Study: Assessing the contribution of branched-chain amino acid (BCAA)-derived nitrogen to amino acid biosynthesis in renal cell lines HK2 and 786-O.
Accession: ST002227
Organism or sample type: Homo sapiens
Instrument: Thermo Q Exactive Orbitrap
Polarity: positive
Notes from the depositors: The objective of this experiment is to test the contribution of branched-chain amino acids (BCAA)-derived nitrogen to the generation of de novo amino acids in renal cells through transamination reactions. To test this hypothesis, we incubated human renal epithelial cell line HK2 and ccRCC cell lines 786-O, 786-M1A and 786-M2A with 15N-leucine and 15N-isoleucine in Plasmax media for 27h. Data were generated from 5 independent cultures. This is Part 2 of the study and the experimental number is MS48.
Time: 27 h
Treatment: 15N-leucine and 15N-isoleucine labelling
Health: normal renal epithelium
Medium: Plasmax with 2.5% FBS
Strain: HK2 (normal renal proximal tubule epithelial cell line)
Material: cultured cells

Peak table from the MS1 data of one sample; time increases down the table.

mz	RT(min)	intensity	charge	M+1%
471.556	7.21	2.8e5	-	-
162.099	7.26	7.4e5	-	-
88.075	7.26	4.7e5	-	-
191.163	7.26	2.7e5	-	-
85.027	7.26	1.3e5	-	-
117.091	7.26	1.1e5	-	-
98.984	7.28	6.1e5	-	-
118.065	7.28	3.8e5	-	-
119.049	7.30	1.2e6	-	-
147.044	7.30	1.1e6	-	-
261.089	7.30	7.3e5	-	-
103.039	7.30	6.3e5	-	-
223.107	7.30	4.2e5	-	-
180.159	7.30	3.5e5	-	-
214.098	7.30	3.5e5	-	-
91.054	7.30	2.5e5	-	-
95.049	7.30	2.3e5	-	-
109.064	7.30	9.8e4	-	-
226.044	7.32	4.6e5	-	-
121.064	7.32	2.3e5	-	-
284.003	7.32	2.2e5	-	-
88.075	7.34	6.5e5	-	-
122.081	7.34	5.2e5	-	-
251.184	7.34	4.7e5	-	-
174.033	7.34	3.5e5	-	-
526.429	7.34	2.8e5	-	-
193.133	7.34	2.7e5	-	-
80.948	7.34	2.7e5	-	-
256.165	7.34	2.6e5	-	-
164.118	7.36	1.2e6	-	-
162.087	7.36	1.1e6	-	-
162.166	7.36	7.3e5	-	-
394.351	7.36	3.5e5	-	-
158.081	7.36	2.5e5	-	-
177.054	7.36	2.5e5	-	-
164.136	7.36	1.9e5	-	-
228.122	7.36	1.9e5	-	-
162.124	7.38	1.1e6	-	-
118.086	7.38	4.9e5	-	-
292.034	7.38	1.1e5	-	-
162.171	7.40	7.1e5	-	-
139.017	7.40	4.1e5	-	-
298.096	7.40	3.5e5	-	-
313.175	7.40	3.3e5	-	-
151.096	7.42	3.0e5	-	-
611.183	7.42	1.8e5	-	-
146.081	7.42	1.3e5	-	-
98.984	7.44	6.9e5	-	-
327.157	7.44	4.9e5	-	-
172.096	7.44	4.0e5	-	-
118.074	7.44	2.4e5	-	-
442.069	7.44	1.9e5	-	-
444.067	7.44	1.9e5	-	-
391.283	7.47	5.0e5	-	-
247.166	7.47	1.7e5	-	-
162.149	7.47	1.5e5	-	-
195.122	7.49	3.9e5	-	-
160.133	7.49	2.7e5	-	-
157.097	7.49	2.6e5	-	-
174.991	7.49	2.4e5	-	-
87.044	7.49	2.1e5	-	-
512.414	7.49	1.8e5	1	25
134.081	7.49	1.6e5	-	-
419.313	7.49	1.3e5	-	-
220.177	7.49	1.0e5	-	-
123.055	7.51	3.7e5	-	-
262.143	7.51	2.4e5	-	-
570.455	7.51	2.2e5	-	-
139.050	7.51	1.5e5	-	-
141.113	7.53	1.3e6	-	-
111.116	7.53	1.2e6	-	-
261.120	7.53	1.2e6	-	-
116.074	7.53	3.9e5	-	-
116.075	7.53	1.9e5	-	-
277.198	7.53	1.7e5	-	-
89.059	7.53	1.5e5	-	-
172.132	7.53	1.5e5	-	-
354.201	7.53	1.2e5	-	-
161.092	7.53	1.2e5	-	-
270.180	7.53	1.2e5	-	-
119.089	7.53	1.2e5	-	-
79.021	7.53	1.1e5	-	-
125.107	7.55	2.2e5	-	-
160.096	7.55	1.5e5	-	-
178.107	7.55	1.5e5	-	-
245.149	7.55	1.4e5	-	-
155.106	7.55	1.3e5	-	-
227.102	7.55	1.3e5	-	-
220.169	7.55	1.1e5	-	-
144.101	7.57	1.1e6	1	7
193.143	7.57	3.5e5	-	-
270.957	7.57	3.5e5	-	-
132.065	7.57	1.6e5	-	-
116.107	7.57	1.0e5	-	-
540.445	7.59	1.2e5	-	-
94.065	7.59	1.1e5	-	-
206.146	7.59	9.4e4	-	-
142.122	7.61	2.3e5	-	-
239.148	7.61	1.8e5	-	-
392.286	7.61	1.3e5	-	-
116.067	7.61	1.1e5	-	-
215.163	7.61	1.0e5	-	-
280.164	7.63	2.5e5	-	-
380.336	7.63	1.9e5	-	-
556.440	7.63	1.4e5	-	-
250.987	7.63	1.3e5	-	-
272.954	7.63	1.3e5	-	-
304.299	7.63	1.1e5	-	-
174.112	7.63	9.4e4	-	-
136.075	7.65	1.2e6	-	-
306.180	7.65	1.8e5	-	-
152.128	7.65	1.3e5	-	-
88.075	7.67	6.2e5	-	-
204.086	7.67	1.8e5	-	-
223.096	7.67	1.4e5	-	-
215.023	7.67	9.7e4	-	-
98.984	7.70	5.9e5	-	-
147.022	7.70	1.8e5	-	-
366.131	7.70	1.0e5	-	-
104.066	7.72	1.2e5	-	-
80.049	7.74	1.2e5	-	-
105.067	7.74	1.2e5	-	-
148.034	7.74	1.2e5	-	-
300.201	7.74	1.1e5	-	-
584.471	7.74	9.7e4	-	-
342.201	7.76	6.8e5	1	18
162.106	7.76	3.9e5	-	-
276.065	7.76	9.6e4	-	-
241.154	7.78	1.0e6	-	-
204.122	7.78	9.0e5	-	-
98.984	7.78	6.2e5	-	-
128.107	7.78	1.5e5	-	-
88.075	7.80	6.8e5	-	-
145.097	7.80	2.9e5	-	-
350.325	7.80	1.9e5	-	-
260.221	7.80	1.9e5	-	-
304.085	7.80	1.1e5	-	-
199.180	7.80	9.8e4	-	-
111.116	7.82	1.1e6	-	-
246.094	7.82	3.3e5	-	-
432.067	7.82	2.8e5	-	-
430.070	7.82	2.8e5	-	-
212.084	7.82	2.0e5	-	-
257.148	7.82	1.7e5	-	-
247.078	7.82	1.5e5	-	-
205.057	7.82	9.8e4	-	-
84.044	7.84	1.2e6	-	-
162.106	7.84	2.6e5	-	-
390.284	7.84	2.0e5	-	-
170.117	7.84	1.6e5	-	-
309.041	7.84	1.2e5	-	-
149.026	7.84	1.1e5	-	-
332.184	7.86	3.9e5	-	-
167.106	7.86	1.0e5	-	-
104.074	7.89	1.1e5	-	-
98.984	7.91	6.5e5	-	-
188.035	7.91	2.0e5	-	-
302.146	7.91	1.6e5	-	-
156.101	7.91	1.4e5	-	-
277.088	7.93	4.3e5	-	-
139.050	7.93	1.6e5	-	-
84.044	7.95	1.3e6	-	-
146.165	7.95	7.9e5	-	-
343.233	7.95	1.7e5	-	-
212.064	7.95	1.1e5	-	-
151.032	7.97	1.6e5	-	-
117.091	7.99	1.2e5	-	-
614.481	7.99	1.1e5	-	-
332.004	8.01	3.1e5	-	-
148.096	8.03	2.4e5	-	-
146.165	8.05	8.2e5	-	-
175.107	8.07	1.1e6	-	-
538.161	8.07	1.5e5	-	-
130.086	8.10	2.6e5	-	-
162.105	8.10	2.0e5	-	-
291.020	8.10	1.7e5	-	-
269.039	8.12	3.2e5	-	-
197.089	8.12	1.9e5	-	-
98.984	8.14	7.3e5	-	-
140.010	8.14	3.8e5	-	-
163.053	8.14	2.5e5	-	-
162.106	8.16	1.7e5	-	-
242.157	8.18	1.7e5	-	-
88.075	8.20	6.5e5	-	-
115.094	8.20	2.3e5	-	-
98.984	8.22	6.8e5	-	-
136.061	8.22	3.2e5	-	-
117.065	8.22	1.6e5	-	-
198.112	8.22	1.3e5	-	-
144.927	8.22	9.6e4	-	-
129.102	8.22	9.5e4	-	-
136.075	8.27	9.4e5	-	-
405.198	8.27	2.6e5	-	-
276.195	8.29	6.2e5	-	-
187.998	8.29	1.5e5	-	-
142.116	8.29	1.2e5	-	-
109.101	8.29	1.0e5	-	-
166.097	8.31	2.3e5	-	-
371.112	8.31	1.7e5	-	-
128.953	8.35	1.1e6	-	-
